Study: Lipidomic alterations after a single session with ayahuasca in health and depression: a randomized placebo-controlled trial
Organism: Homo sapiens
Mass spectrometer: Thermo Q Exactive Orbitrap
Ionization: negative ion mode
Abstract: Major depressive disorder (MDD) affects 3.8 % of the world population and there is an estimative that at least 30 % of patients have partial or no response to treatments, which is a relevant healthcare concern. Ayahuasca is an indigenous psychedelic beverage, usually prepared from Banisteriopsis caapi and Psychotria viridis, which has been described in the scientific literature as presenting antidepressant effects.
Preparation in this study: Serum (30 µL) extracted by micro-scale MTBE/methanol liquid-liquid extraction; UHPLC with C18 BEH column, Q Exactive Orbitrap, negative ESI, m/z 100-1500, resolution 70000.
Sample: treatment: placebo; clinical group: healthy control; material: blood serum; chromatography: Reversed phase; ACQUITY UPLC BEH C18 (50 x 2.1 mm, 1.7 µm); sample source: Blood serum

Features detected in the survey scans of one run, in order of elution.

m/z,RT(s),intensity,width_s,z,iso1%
139.0765,335,6.5e4,16,-,-
428.9150,336,7.4e4,15,-,-
301.1291,336,7.2e4,4,-,-
155.1077,336,1.0e5,20,-,-
217.0199,336,8.6e4,7,-,-
194.9399,336,7.4e4,9,-,-
255.1237,336,6.5e4,19,-,-
188.9717,337,7.7e4,9,-,-
129.0193,337,7.5e4,24,-,-
147.9701,337,6.7e4,9,-,-
229.0444,337,6.2e4,12,-,-
213.1134,337,6.1e4,5,-,-
140.9720,338,1.4e5,89,-,-
300.2625,338,1.0e5,20,-,-
431.2284,338,8.5e4,4,-,-
406.9362,338,6.8e4,10,-,-
389.1818,338,6.1e4,4,-,-
146.9598,339,1.4e5,37,-,-
465.2725,339,1.2e5,9,-,-
433.9551,339,9.9e4,28,-,-
415.1977,339,6.8e4,4,-,-
118.0411,340,9.4e4,15,-,-
223.0280,340,8.7e4,29,-,-
127.0764,340,8.4e4,71,-,-
286.9509,340,7.6e4,22,-,-
153.0920,340,6.7e4,13,-,-
285.2072,341,7.2e4,18,-,-
356.9771,341,7.0e4,16,-,-
492.2465,341,6.5e4,16,-,-
357.9746,341,6.4e4,9,-,-
445.2429,341,6.1e4,17,-,-
444.8633,341,6.1e4,7,-,-
146.9718,342,1.6e5,21,-,-
216.9196,342,1.3e5,4,-,-
217.0905,342,1.2e5,15,-,-
415.2334,342,6.3e4,18,-,-
169.0169,342,6.2e4,5,-,-
125.0431,342,7.2e4,16,-,-
327.1448,342,6.5e4,14,-,-
141.0115,343,2.7e5,56,-,-
415.3061,343,9.8e4,5,-,-
113.0244,343,6.6e4,15,-,-
217.1081,344,1.2e5,26,-,-
197.1184,344,6.0e4,18,-,-
361.0119,344,1.0e5,54,-,-
300.0808,344,9.1e4,55,-,-
189.0072,344,7.3e4,3,-,-
361.1868,344,7.2e4,34,-,-
424.8562,344,7.0e4,17,-,-
227.0923,344,6.1e4,10,-,-
211.9313,345,8.2e4,20,-,-
187.1339,345,8.1e4,8,-,-
413.2203,345,6.6e4,6,-,-
375.1659,346,7.8e4,27,-,-
146.9183,346,7.4e4,116,-,-
418.9131,346,6.8e4,6,-,-
253.1443,346,6.7e4,11,-,-
568.9476,347,9.7e4,8,-,-
347.8781,347,9.1e4,36,-,-
616.3259,347,9.0e4,23,-,-
123.0564,347,6.9e4,6,-,-
225.1132,347,1.0e5,26,-,-
378.9849,347,9.2e4,129,-,-
379.2520,348,2.5e5,10,1,28
285.2708,348,1.5e5,11,-,-
428.9146,348,7.5e4,10,-,-
619.3005,348,6.8e4,7,-,-
189.9795,348,6.3e4,13,-,-
231.9434,348,6.1e4,4,-,-
365.2669,349,2.8e5,8,1,24
230.0280,349,9.9e4,20,-,-
176.9809,349,8.4e4,29,-,-
175.0975,349,7.7e4,23,-,-
389.1816,349,6.7e4,10,-,-
415.1970,349,6.7e4,7,-,-
206.9805,349,6.1e4,8,-,-
217.0171,350,1.3e5,103,-,-
369.3011,350,8.7e4,24,-,-
490.8730,350,7.4e4,7,-,-
563.2762,350,7.0e4,7,-,-
146.9718,350,1.6e5,16,-,-
140.9735,350,1.0e5,7,-,-
147.0131,350,7.3e4,48,-,-
301.1656,352,7.8e4,11,-,-
229.0446,353,9.4e4,45,-,-
331.1762,353,8.0e4,30,-,-
259.1552,353,7.7e4,12,-,-
131.0614,353,6.6e4,32,-,-
508.8126,353,6.8e4,10,-,-
223.7982,353,6.6e4,5,-,-
479.3229,353,6.0e4,4,-,-
233.9785,354,8.6e4,51,-,-
391.3053,354,6.8e4,15,-,-
290.1689,354,6.0e4,8,-,-
217.0902,355,1.3e5,4,-,-
125.9001,355,1.2e5,76,-,-
187.1339,355,9.9e4,16,-,-
136.8630,355,7.3e4,6,-,-
283.1916,355,6.8e4,34,-,-
465.2727,356,1.3e5,10,-,-
257.2394,356,9.4e4,63,-,-
845.6084,356,7.1e4,7,-,-
253.1442,356,6.2e4,17,-,-
257.1030,356,7.9e4,149,-,-
319.0339,356,6.4e4,9,-,-
336.9519,356,6.1e4,16,-,-
237.9505,357,9.4e4,30,-,-
167.0713,357,7.5e4,19,-,-
298.1563,357,6.8e4,17,-,-
301.0775,358,7.6e4,40,-,-
327.2541,358,7.2e4,13,-,-
199.0454,358,1.1e5,15,-,-
412.9502,358,8.8e4,56,-,-
569.2225,358,7.6e4,14,-,-
413.2209,358,7.4e4,18,-,-
169.0170,358,7.4e4,30,-,-
539.3458,358,6.9e4,13,-,-
146.9719,359,1.4e5,7,-,-
407.2650,359,9.2e4,27,-,-
591.2795,359,7.7e4,13,-,-
157.9940,359,7.6e4,21,-,-
298.2467,359,6.7e4,6,-,-
123.0564,359,6.6e4,18,-,-
183.1390,359,6.5e4,7,-,-
415.3064,360,1.4e5,11,-,-
255.1238,360,8.4e4,15,-,-
285.2072,360,8.1e4,11,-,-
435.8606,360,6.9e4,7,-,-
140.9862,360,6.7e4,13,-,-
597.2559,360,6.7e4,7,-,-
375.1659,361,8.9e4,7,-,-
145.0869,361,7.6e4,20,-,-
213.1134,361,6.6e4,20,-,-
415.2333,361,7.7e4,7,-,-
448.9969,361,7.3e4,7,-,-
224.0232,362,8.7e4,51,-,-
217.0215,363,7.3e4,5,-,-
211.9312,363,7.1e4,7,-,-
313.2383,363,6.8e4,10,-,-
419.2285,363,6.3e4,5,-,-
358.9517,363,6.1e4,7,-,-
217.0897,364,1.4e5,20,-,-
141.0608,364,1.2e5,23,-,-
249.1496,364,8.5e4,71,-,-
490.8727,364,6.3e4,12,-,-
234.9285,364,8.4e4,82,-,-
591.2794,364,8.2e4,60,-,-
356.9772,364,7.1e4,12,-,-
117.0557,365,8.5e4,4,-,-
129.0193,365,7.6e4,18,-,-
221.0666,365,7.0e4,27,-,-
183.0330,366,7.3e4,14,-,-
188.9718,366,7.3e4,42,-,-
451.8753,366,7.1e4,12,-,-
290.9058,367,7.7e4,34,-,-
171.0663,367,7.6e4,16,-,-
494.8279,367,7.4e4,6,-,-
172.1061,367,6.9e4,10,-,-
245.1030,367,6.6e4,29,-,-
327.1449,367,6.3e4,7,-,-
189.0073,368,8.5e4,21,-,-
246.9941,369,9.3e4,106,-,-
457.9981,369,7.8e4,18,-,-
261.1344,369,6.0e4,8,-,-
215.1652,370,6.4e4,16,-,-
194.9398,370,6.4e4,9,-,-
217.0865,371,1.2e5,7,-,-
139.0070,371,9.8e4,30,-,-
251.1480,371,8.2e4,8,-,-
371.1707,371,6.9e4,10,-,-
301.1294,371,6.2e4,21,-,-
217.1080,372,9.9e4,27,-,-
417.3222,372,7.8e4,14,-,-
345.1553,372,7.1e4,45,-,-
285.2069,372,6.9e4,7,-,-
469.3115,372,7.3e4,17,-,-
111.0200,372,7.1e4,26,-,-
161.0454,372,6.9e4,26,-,-
280.2362,372,6.9e4,9,-,-
136.0165,372,6.7e4,20,-,-
145.0869,372,6.6e4,10,-,-
285.1342,372,6.3e4,16,-,-
146.9717,373,1.3e5,9,-,-
171.0200,373,1.1e5,8,-,-
522.2384,373,8.4e4,11,-,-
492.2460,373,8.1e4,9,-,-
597.2549,373,6.1e4,5,-,-
286.9508,374,8.4e4,47,-,-
255.9604,374,8.0e4,50,-,-
333.1554,374,6.7e4,24,-,-
122.0247,374,6.3e4,9,-,-
173.0454,375,7.2e4,18,-,-
139.0765,375,6.8e4,15,-,-
176.9809,375,9.6e4,49,-,-
116.0798,375,7.5e4,60,-,-
189.9795,375,6.2e4,9,-,-
146.9598,376,1.4e5,16,-,-
465.2727,376,1.4e5,15,-,-
433.2081,376,6.8e4,8,-,-
508.8128,376,6.3e4,12,-,-
376.8914,376,6.3e4,6,-,-
318.0364,377,1.1e5,24,-,-
319.0338,377,7.1e4,20,-,-
418.9130,377,6.5e4,14,-,-
146.9712,378,1.3e5,13,-,-
113.0608,378,1.2e5,51,-,-
233.9784,378,7.7e4,18,-,-
352.9488,378,7.4e4,27,-,-
230.0280,378,8.3e4,29,-,-
229.1079,378,6.5e4,10,-,-
299.1863,379,6.4e4,10,-,-
403.3067,380,1.8e5,7,-,-
300.0807,380,9.5e4,32,-,-
142.0121,380,8.5e4,24,-,-
465.3517,380,6.2e4,7,-,-
146.9717,380,1.5e5,18,-,-
375.2024,380,7.1e4,11,-,-
148.9701,381,2.9e5,149,-,-
217.0871,381,1.4e5,12,-,-
221.0664,381,1.1e5,10,-,-
391.3053,381,9.1e4,19,-,-
274.9621,381,6.8e4,33,-,-
147.0134,381,6.8e4,12,-,-
231.9432,381,6.6e4,7,-,-
223.0280,381,6.4e4,38,-,-
163.0400,382,9.2e4,174,-,-
369.3009,382,8.8e4,52,-,-
569.2223,382,8.3e4,48,-,-
171.0663,382,7.1e4,8,-,-
136.8630,382,6.6e4,8,-,-
259.1552,383,8.6e4,20,-,-
139.0071,383,7.7e4,7,-,-
280.2364,383,6.8e4,18,-,-
301.1656,383,6.3e4,21,-,-
517.0033,383,8.2e4,5,-,-
435.8604,383,7.8e4,12,-,-
403.1968,383,7.7e4,10,-,-
113.0245,383,6.4e4,7,-,-
216.9852,384,7.3e4,14,-,-
141.0074,384,6.4e4,15,-,-
572.8047,385,7.9e4,20,-,-
331.1763,385,7.6e4,17,-,-
153.0920,385,7.5e4,13,-,-
285.2072,385,6.6e4,12,-,-
139.0230,385,6.2e4,4,-,-
445.2430,386,8.2e4,29,-,-
218.9632,386,7.2e4,21,-,-
195.0855,386,6.1e4,5,-,-
149.0606,387,9.0e4,19,-,-
209.0042,387,8.0e4,17,-,-
347.8782,388,9.5e4,40,-,-
149.0095,388,7.7e4,11,-,-
289.1292,388,6.9e4,24,-,-
127.8973,388,6.7e4,7,-,-
625.2373,388,6.6e4,13,-,-
216.9888,389,1.4e5,147,-,-
273.1344,389,1.1e5,63,-,-
490.8728,389,8.4e4,23,-,-
131.0614,389,7.8e4,19,-,-
424.8564,389,7.6e4,33,-,-
122.0247,389,6.6e4,13,-,-
341.1962,389,6.2e4,7,-,-
251.1483,389,7.0e4,16,-,-
230.0281,389,6.8e4,11,-,-
508.3562,389,6.1e4,8,-,-
290.9057,390,8.4e4,30,-,-
475.2547,390,7.0e4,7,-,-
543.2293,391,8.7e4,15,-,-
241.1808,391,8.6e4,35,-,-
619.2998,391,8.6e4,48,-,-
225.1133,391,8.1e4,41,-,-
298.1564,391,7.5e4,16,-,-
157.0355,391,6.5e4,12,-,-
431.2283,392,8.5e4,48,-,-
522.2385,392,8.5e4,12,-,-
182.9887,392,7.2e4,7,-,-
221.0666,392,2.4e5,4,-,-
216.9182,392,1.5e5,61,-,-
146.9717,392,1.4e5,18,-,-
161.0455,392,9.6e4,8,-,-
187.1340,392,7.9e4,10,-,-
227.0925,392,7.8e4,24,-,-
169.0169,392,7.2e4,13,-,-
100.9337,392,6.8e4,19,-,-
372.8654,392,6.7e4,9,-,-
239.0947,392,6.5e4,5,-,-
193.0869,392,6.1e4,4,-,-
141.0112,393,2.9e5,33,-,-
188.8975,393,2.1e5,114,-,-
396.9828,393,1.1e5,28,-,-
131.0713,393,1.0e5,82,-,-
197.0820,393,6.4e4,6,-,-
479.3229,393,6.4e4,17,-,-
327.2540,393,6.3e4,16,-,-
217.0901,394,1.1e5,27,-,-
428.9150,394,8.3e4,34,-,-
225.1494,394,7.0e4,35,-,-
465.0409,394,6.1e4,35,-,-
127.0400,394,1.2e5,30,-,-
459.2607,395,6.7e4,18,-,-
190.8945,396,1.7e5,42,-,-
259.1552,396,7.8e4,32,-,-
157.9941,396,6.6e4,35,-,-
435.8608,396,6.4e4,12,-,-
229.1078,397,6.6e4,8,-,-
303.1449,397,6.4e4,18,-,-
146.9597,397,1.3e5,12,-,-
614.9844,397,1.3e5,5,-,-
336.8936,397,9.5e4,90,-,-
300.2626,397,7.9e4,38,-,-
255.1237,397,7.8e4,45,-,-
412.8739,397,7.7e4,60,-,-
287.0447,397,7.5e4,7,-,-
387.2026,397,7.2e4,30,-,-
183.0330,397,6.8e4,14,-,-
299.1498,398,1.1e5,111,-,-
189.9795,398,6.5e4,15,-,-
469.8851,399,1.9e5,42,-,-
172.1060,399,7.5e4,32,-,-
418.9131,400,7.7e4,20,-,-
255.9605,400,7.0e4,13,-,-
412.9503,400,6.1e4,7,-,-
393.9047,400,1.3e5,142,-,-
494.3412,400,1.1e5,64,-,-
245.1031,400,6.8e4,17,-,-
451.8754,401,7.7e4,9,-,-
149.0606,401,7.2e4,7,-,-
141.0617,402,1.3e5,13,-,-
434.9318,402,9.2e4,20,-,-
336.9518,402,8.5e4,34,-,-
147.0134,402,6.9e4,60,-,-
371.1703,403,1.0e5,8,-,-
141.0627,403,1.0e5,10,-,-
167.0714,403,6.8e4,6,-,-
131.0614,403,6.1e4,7,-,-
183.0047,403,8.0e4,5,-,-
319.0337,403,7.4e4,12,-,-
216.9848,403,6.9e4,10,-,-
136.0165,403,6.5e4,17,-,-
161.0455,403,6.3e4,10,-,-
149.0093,403,6.2e4,7,-,-
141.0118,404,2.7e5,36,-,-
211.9313,404,8.7e4,45,-,-
290.9058,404,8.0e4,47,-,-
375.1661,404,7.2e4,44,-,-
188.9717,405,8.3e4,44,-,-
817.5790,405,8.2e4,21,-,-
313.2384,405,8.1e4,5,-,-
403.1968,406,8.3e4,4,-,-
217.0209,406,7.6e4,13,-,-
508.3565,406,7.6e4,45,-,-
237.9504,406,7.3e4,29,-,-
539.3454,406,7.0e4,32,-,-
280.2365,406,6.4e4,6,-,-
408.8695,406,1.1e5,47,-,-
231.0872,406,6.9e4,53,-,-
153.0920,406,6.9e4,9,-,-
146.9598,407,1.3e5,14,-,-
490.8728,407,7.1e4,9,-,-
465.3518,407,6.5e4,8,-,-
157.0355,407,6.2e4,7,-,-
407.2651,408,1.1e5,28,-,-
301.1291,408,9.2e4,12,-,-
118.0411,408,8.9e4,77,-,-
123.0564,408,8.1e4,11,-,-
412.8735,408,7.5e4,10,-,-
301.0776,408,7.3e4,28,-,-
372.8655,409,8.0e4,26,-,-
357.1919,409,7.8e4,63,-,-
572.8047,409,6.7e4,10,-,-
331.1761,409,8.9e4,8,-,-
217.0875,410,1.4e5,18,-,-
406.9361,410,7.7e4,75,-,-
375.2025,410,6.2e4,12,-,-
401.2182,411,8.0e4,29,-,-
163.0764,411,6.7e4,10,-,-
206.9804,411,6.7e4,12,-,-
300.2625,411,6.5e4,29,-,-
167.0713,411,6.0e4,9,-,-
215.1651,411,8.0e4,7,-,-
134.8651,412,1.5e5,24,-,-
140.9721,412,1.3e5,38,-,-
361.0120,412,9.3e4,63,-,-
301.1655,412,7.1e4,11,-,-
253.1443,412,6.3e4,25,-,-
243.1601,414,9.1e4,25,-,-
361.1864,414,6.8e4,4,-,-
197.1182,415,6.5e4,10,-,-
221.0666,416,8.8e4,18,-,-
149.0606,416,7.7e4,72,-,-
237.9505,417,1.1e5,10,-,-
283.1916,417,7.5e4,7,-,-
435.8606,417,6.4e4,6,-,-
313.1652,418,1.1e5,7,-,-
345.1553,418,1.1e5,25,-,-
219.9991,418,1.0e5,26,-,-
550.8391,418,8.4e4,10,-,-
490.8727,418,7.7e4,13,-,-
619.3001,418,7.6e4,18,-,-
261.1343,418,6.9e4,14,-,-
